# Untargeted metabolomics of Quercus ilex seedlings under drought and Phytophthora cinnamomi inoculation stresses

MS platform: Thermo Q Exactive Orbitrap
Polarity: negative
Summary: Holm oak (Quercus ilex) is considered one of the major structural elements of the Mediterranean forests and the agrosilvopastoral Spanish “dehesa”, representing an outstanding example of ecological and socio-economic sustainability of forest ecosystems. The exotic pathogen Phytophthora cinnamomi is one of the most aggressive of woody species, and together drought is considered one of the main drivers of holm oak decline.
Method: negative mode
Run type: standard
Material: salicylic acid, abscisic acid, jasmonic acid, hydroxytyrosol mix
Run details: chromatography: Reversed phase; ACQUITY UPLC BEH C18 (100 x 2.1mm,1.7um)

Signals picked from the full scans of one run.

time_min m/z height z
0.04 233.9303 5.5e5 -
0.04 198.8944 4.4e5 -
0.04 264.8813 4.3e5 -
0.04 275.9180 3.9e5 -
0.04 358.8188 3.3e5 -
0.04 261.8505 2.3e5 -
0.04 113.5525 1.6e5 -
0.04 165.9601 1.4e5 -
0.04 315.8632 1.4e5 -
0.05 225.8969 6.5e5 -
0.05 239.8963 4.3e5 -
0.05 113.0250 3.9e5 -
0.05 205.9356 3.6e5 -
0.05 465.7930 2.2e5 -
0.05 181.9469 1.6e5 -
0.05 340.8763 1.0e5 -
0.06 89.0242 9.4e5 -
0.06 87.0086 6.4e5 -
0.06 187.8885 8.6e4 -
0.06 299.9184 8.1e4 -
0.08 113.5567 2.1e5 -
0.08 367.8158 1.4e5 -
0.08 187.0973 9.0e4 -
0.09 236.9295 3.9e5 -
0.09 345.8341 3.0e5 -
0.09 197.8947 2.0e5 -
0.09 426.8063 1.3e5 -
0.09 368.8237 9.4e4 -
0.09 113.0101 9.3e4 -
0.10 89.0242 9.8e5 -
0.10 227.9125 1.7e5 -
0.10 214.8918 9.7e4 -
0.12 112.9712 1.7e5 -
0.12 163.8970 8.7e4 -
0.12 163.0033 8.5e4 -
0.13 221.9464 8.5e5 -
0.13 233.1543 1.2e5 -
0.13 296.8191 1.1e5 -
0.15 153.0191 1.3e5 -
0.15 163.0610 1.3e5 -
0.17 233.8598 2.0e5 -
0.17 403.7927 1.6e5 -
0.17 332.8687 1.2e5 -
0.17 190.8881 1.1e5 -
0.17 178.9398 9.9e4 -
0.17 384.8402 7.6e4 -
0.19 336.8866 6.9e5 -
0.19 315.8445 5.6e5 -
0.19 341.8497 2.2e5 -
0.19 227.8939 1.9e5 -
0.19 205.9017 1.6e5 -
0.19 381.8105 1.6e5 -
0.19 233.8815 1.1e5 -
0.19 342.8736 7.7e4 -
0.20 272.8894 4.1e5 -
0.20 112.9457 2.5e5 -
0.20 96.5206 1.2e5 -
0.20 113.1224 8.1e4 -
0.21 113.0241 3.7e5 -
0.21 331.8215 8.2e4 -
0.24 199.9397 1.1e5 -
0.24 149.0241 1.1e5 -
0.25 75.0086 6.5e5 -
0.25 188.9072 2.9e5 -
0.25 199.8990 1.5e5 -
0.25 166.9609 1.5e5 -
0.25 113.0037 1.1e5 -
0.25 190.9042 1.0e5 -
0.25 94.0046 9.4e4 -
0.25 250.9153 8.6e4 -
0.25 301.8470 8.5e4 -
0.25 439.8330 8.1e4 -
0.27 161.0452 6.9e5 -
0.27 96.9727 5.3e5 -
0.27 153.8684 1.6e5 -
0.27 98.0246 1.4e5 -
0.27 111.0200 1.3e5 -
0.27 102.9333 1.3e5 -
0.28 113.5556 6.4e5 -
0.28 112.4201 6.4e5 -
0.28 127.0147 1.6e5 -
0.28 117.0554 1.4e5 -
0.28 97.4227 1.4e5 -
0.28 242.8942 8.6e4 -
0.28 146.9321 8.3e4 -
0.30 87.0086 7.4e5 -
0.30 229.0250 3.0e5 -
0.30 160.9352 1.9e5 -
0.30 146.0245 1.6e5 -
0.30 165.0553 9.3e4 -
0.30 163.0033 7.8e4 -
0.31 155.8654 1.2e5 -
0.31 112.9582 1.1e5 -
0.31 112.4274 8.6e4 -
0.31 113.5477 8.5e4 -
0.31 103.9201 7.5e4 -
0.32 158.8929 1.1e5 -
0.34 75.0086 6.9e5 -
0.34 113.0244 4.1e5 -
0.34 346.8421 2.5e5 -
